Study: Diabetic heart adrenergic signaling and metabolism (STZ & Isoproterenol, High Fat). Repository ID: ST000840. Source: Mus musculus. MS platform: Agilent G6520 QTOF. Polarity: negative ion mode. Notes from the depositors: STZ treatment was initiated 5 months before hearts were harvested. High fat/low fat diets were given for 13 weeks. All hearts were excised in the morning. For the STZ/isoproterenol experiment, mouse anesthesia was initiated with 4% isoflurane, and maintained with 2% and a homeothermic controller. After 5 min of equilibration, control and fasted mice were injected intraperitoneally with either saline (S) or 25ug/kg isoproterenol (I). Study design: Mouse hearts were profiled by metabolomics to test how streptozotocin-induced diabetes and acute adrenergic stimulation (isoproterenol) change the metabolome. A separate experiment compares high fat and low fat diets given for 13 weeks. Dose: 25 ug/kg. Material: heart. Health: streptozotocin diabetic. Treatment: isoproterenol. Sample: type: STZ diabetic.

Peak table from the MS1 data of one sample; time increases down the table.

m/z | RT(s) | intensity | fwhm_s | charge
283.019 | 260 | 1.7e3 | 22 | -
947.603 | 260 | 1.4e3 | 19 | -
805.508 | 260 | 1.3e3 | 13 | -
1172.169 | 260 | 1.2e3 | 8 | -
535.285 | 261 | 2.4e3 | 12 | 1
557.270 | 261 | 2.0e3 | 12 | -
661.375 | 261 | 1.5e3 | 7 | 1
609.353 | 261 | 1.5e3 | 13 | -
924.467 | 261 | 1.4e3 | 15 | -
537.298 | 261 | 9.8e2 | 8 | -
345.229 | 262 | 4.7e3 | 18 | 1
876.543 | 262 | 1.8e3 | 10 | -
291.184 | 262 | 1.1e3 | 6 | -
898.471 | 262 | 9.3e2 | 10 | -
422.218 | 262 | 8.1e2 | 9 | -
533.269 | 263 | 1.2e3 | 16 | -
120.033 | 263 | 1.1e3 | 49 | -
203.171 | 263 | 9.5e2 | 10 | -
556.260 | 264 | 2.6e3 | 13 | -
921.601 | 264 | 1.7e3 | 55 | 1
146.074 | 264 | 1.7e3 | 26 | -
1148.170 | 264 | 1.3e3 | 11 | -
359.104 | 264 | 1.1e3 | 20 | -
439.273 | 264 | 1.0e3 | 6 | -
828.506 | 264 | 9.2e2 | 8 | -
255.124 | 265 | 3.1e3 | 15 | -
235.160 | 265 | 1.1e3 | 9 | -
237.176 | 266 | 1.8e3 | 7 | -
602.458 | 266 | 1.3e3 | 18 | -
151.010 | 266 | 9.0e2 | 19 | -
361.218 | 266 | 8.8e2 | 5 | -
824.503 | 266 | 8.5e2 | 19 | -
525.267 | 266 | 8.4e2 | 28 | -
531.255 | 267 | 2.2e3 | 17 | -
211.070 | 267 | 2.1e3 | 40 | -
270.212 | 267 | 1.9e3 | 9 | -
407.142 | 267 | 1.4e3 | 91 | -
176.034 | 267 | 1.4e3 | 46 | -
898.605 | 267 | 1.1e3 | 27 | -
803.499 | 267 | 8.1e2 | 12 | -
332.255 | 267 | 8.0e2 | 7 | -
131.069 | 268 | 2.7e3 | 4 | -
198.065 | 268 | 2.4e3 | 25 | -
321.229 | 268 | 1.9e3 | 16 | -
190.978 | 268 | 1.4e3 | 11 | -
171.125 | 268 | 8.6e2 | 11 | -
340.317 | 269 | 4.7e3 | 23 | -
599.212 | 269 | 2.7e3 | 95 | 1
1037.043 | 269 | 2.2e3 | 30 | -
93.030 | 269 | 1.6e3 | 217 | -
367.331 | 269 | 1.1e3 | 12 | -
959.594 | 270 | 3.6e3 | 23 | 1
294.204 | 270 | 3.4e3 | 18 | -
156.056 | 270 | 2.0e3 | 24 | -
190.975 | 270 | 1.6e3 | 9 | -
224.054 | 270 | 1.5e3 | 13 | -
319.068 | 270 | 1.0e3 | 27 | -
706.609 | 270 | 9.3e2 | 16 | -
1159.959 | 270 | 9.0e2 | 349 | -
170.005 | 270 | 8.8e2 | 14 | -
657.560 | 270 | 8.7e2 | 19 | -
285.090 | 271 | 2.5e3 | 52 | -
897.603 | 271 | 1.7e3 | 28 | -
130.157 | 271 | 1.5e3 | 31 | -
233.145 | 271 | 1.5e3 | 16 | -
223.978 | 271 | 1.4e3 | 21 | -
555.142 | 271 | 1.4e3 | 14 | -
167.024 | 271 | 1.1e3 | 21 | -
410.292 | 272 | 8.1e2 | 19 | -
269.117 | 273 | 3.7e3 | 25 | -
898.595 | 273 | 1.0e3 | 23 | -
411.305 | 273 | 1.0e3 | 8 | -
359.209 | 274 | 2.0e3 | 30 | -
557.341 | 274 | 1.1e3 | 9 | -
157.114 | 275 | 1.4e3 | 21 | -
465.137 | 275 | 1.2e3 | 13 | -
479.156 | 275 | 9.8e2 | 33 | -
572.439 | 275 | 8.9e2 | 6 | -
229.136 | 276 | 1.6e3 | 14 | -
318.202 | 276 | 1.0e3 | 5 | -
1051.041 | 276 | 9.5e2 | 10 | -
286.092 | 276 | 8.5e2 | 10 | -
443.113 | 277 | 1.2e3 | 19 | -
777.497 | 277 | 1.1e3 | 6 | -
299.190 | 278 | 2.4e3 | 11 | -
211.160 | 278 | 1.9e3 | 16 | -
134.888 | 278 | 1.3e3 | 50 | -
291.184 | 278 | 1.1e3 | 9 | -
409.292 | 279 | 3.9e3 | 18 | 1
299.243 | 279 | 3.7e3 | 14 | 1
555.327 | 279 | 1.6e3 | 10 | -
341.061 | 280 | 2.6e3 | 12 | -
265.170 | 280 | 2.5e3 | 20 | 1
913.602 | 280 | 1.7e3 | 43 | 1
874.471 | 280 | 1.3e3 | 22 | -
168.016 | 280 | 1.3e3 | 22 | -
684.572 | 280 | 1.3e3 | 67 | -
534.471 | 281 | 1.3e3 | 51 | -
383.274 | 281 | 9.7e2 | 11 | -
824.514 | 281 | 8.9e2 | 20 | -
291.183 | 281 | 8.3e2 | 14 | -
408.280 | 282 | 1.4e3 | 17 | -
212.060 | 282 | 1.4e3 | 24 | -
443.118 | 282 | 1.4e3 | 22 | -
313.225 | 282 | 9.5e2 | 14 | -
785.477 | 283 | 1.1e3 | 19 | -
343.059 | 283 | 9.8e2 | 21 | -
365.228 | 283 | 9.5e2 | 12 | -
812.515 | 283 | 9.0e2 | 54 | -
298.235 | 283 | 3.6e3 | 19 | -
176.038 | 283 | 9.6e2 | 10 | -
335.210 | 284 | 9.1e2 | 18 | -
505.240 | 284 | 8.5e2 | 19 | -
796.504 | 284 | 8.2e2 | 21 | -
407.276 | 285 | 4.7e3 | 20 | -
480.291 | 285 | 8.7e2 | 39 | -
594.489 | 285 | 8.0e2 | 23 | -
969.558 | 286 | 1.3e3 | 40 | -
288.071 | 287 | 2.6e3 | 27 | -
145.995 | 287 | 2.4e3 | 64 | -
529.311 | 287 | 1.4e3 | 19 | -
442.120 | 287 | 1.1e3 | 94 | -
375.202 | 287 | 8.8e2 | 25 | -
885.581 | 287 | 8.3e2 | 43 | 1
383.277 | 288 | 1.9e3 | 21 | -
365.221 | 288 | 1.3e3 | 53 | -
311.277 | 288 | 1.1e3 | 6 | -
379.343 | 288 | 1.0e3 | 25 | -
168.010 | 288 | 9.9e2 | 13 | -
341.064 | 289 | 2.6e3 | 58 | -
310.271 | 289 | 9.9e2 | 29 | -
147.038 | 290 | 3.1e3 | 24 | -
112.980 | 290 | 1.7e3 | 12 | -
133.008 | 290 | 1.0e3 | 21 | -
570.447 | 291 | 2.1e3 | 50 | -
113.015 | 291 | 8.4e2 | 14 | -
109.024 | 292 | 1.4e3 | 9 | -
1033.957 | 292 | 1.4e3 | 16 | -
170.004 | 292 | 1.2e3 | 67 | -
916.560 | 292 | 8.5e2 | 22 | -
937.978 | 293 | 9.6e2 | 38 | -
958.211 | 293 | 8.1e2 | 10 | -
190.009 | 294 | 3.6e3 | 68 | -
195.130 | 294 | 3.5e3 | 21 | -
341.143 | 294 | 1.3e3 | 11 | -
571.451 | 294 | 9.0e2 | 46 | -
309.174 | 295 | 2.1e3 | 5 | -
844.526 | 295 | 1.7e3 | 22 | -
940.566 | 295 | 1.1e3 | 24 | -
177.156 | 295 | 1.0e3 | 14 | -
228.072 | 296 | 3.7e3 | 34 | 1
198.149 | 296 | 2.2e3 | 17 | -
841.940 | 296 | 1.7e3 | 53 | -
126.014 | 296 | 1.0e3 | 30 | -
572.446 | 296 | 9.5e2 | 42 | 1
147.989 | 296 | 9.1e2 | 68 | -
269.230 | 297 | 2.4e3 | 12 | -
241.082 | 297 | 1.4e3 | 60 | -
283.018 | 297 | 1.3e3 | 20 | -
527.297 | 297 | 1.3e3 | 23 | -
172.950 | 297 | 8.5e2 | 19 | -
269.124 | 298 | 2.2e3 | 16 | -
203.985 | 298 | 1.1e3 | 28 | -
413.139 | 298 | 8.5e2 | 28 | -
353.329 | 299 | 4.2e3 | 35 | 1
98.002 | 299 | 1.4e3 | 33 | -
452.123 | 299 | 9.2e2 | 55 | -
312.215 | 300 | 1.2e3 | 6 | -
283.401 | 300 | 8.5e2 | 20 | -
239.068 | 301 | 1.5e3 | 12 | -
220.136 | 301 | 1.4e3 | 17 | -
378.077 | 301 | 1.4e3 | 21 | -
814.524 | 301 | 9.7e2 | 18 | -
773.508 | 302 | 2.6e3 | 32 | -
436.149 | 302 | 2.6e3 | 63 | 1
309.171 | 302 | 2.0e3 | 11 | -
822.553 | 302 | 1.0e3 | 35 | -
185.145 | 303 | 2.6e3 | 18 | -
898.466 | 303 | 2.1e3 | 39 | -
361.224 | 303 | 1.6e3 | 43 | -
837.529 | 303 | 1.1e3 | 7 | -
381.114 | 303 | 1.0e3 | 28 | -
635.187 | 303 | 9.8e2 | 29 | 1
203.987 | 303 | 9.0e2 | 28 | -
236.096 | 304 | 2.0e3 | 13 | -
343.060 | 304 | 1.0e3 | 7 | -
271.216 | 305 | 4.3e3 | 22 | 1
264.048 | 305 | 1.3e3 | 29 | -
318.050 | 305 | 1.3e3 | 34 | -
761.542 | 305 | 1.2e3 | 9 | -
901.470 | 305 | 9.1e2 | 40 | -
299.076 | 306 | 4.7e3 | 62 | -
380.081 | 306 | 8.1e2 | 18 | -
284.104 | 307 | 4.3e3 | 56 | -
169.000 | 307 | 2.2e3 | 38 | -
245.968 | 307 | 8.2e2 | 19 | -
899.469 | 308 | 1.2e3 | 28 | -
891.581 | 308 | 8.7e2 | 7 | -
993.555 | 309 | 1.8e3 | 51 | 1
88.120 | 309 | 1.4e3 | 69 | -
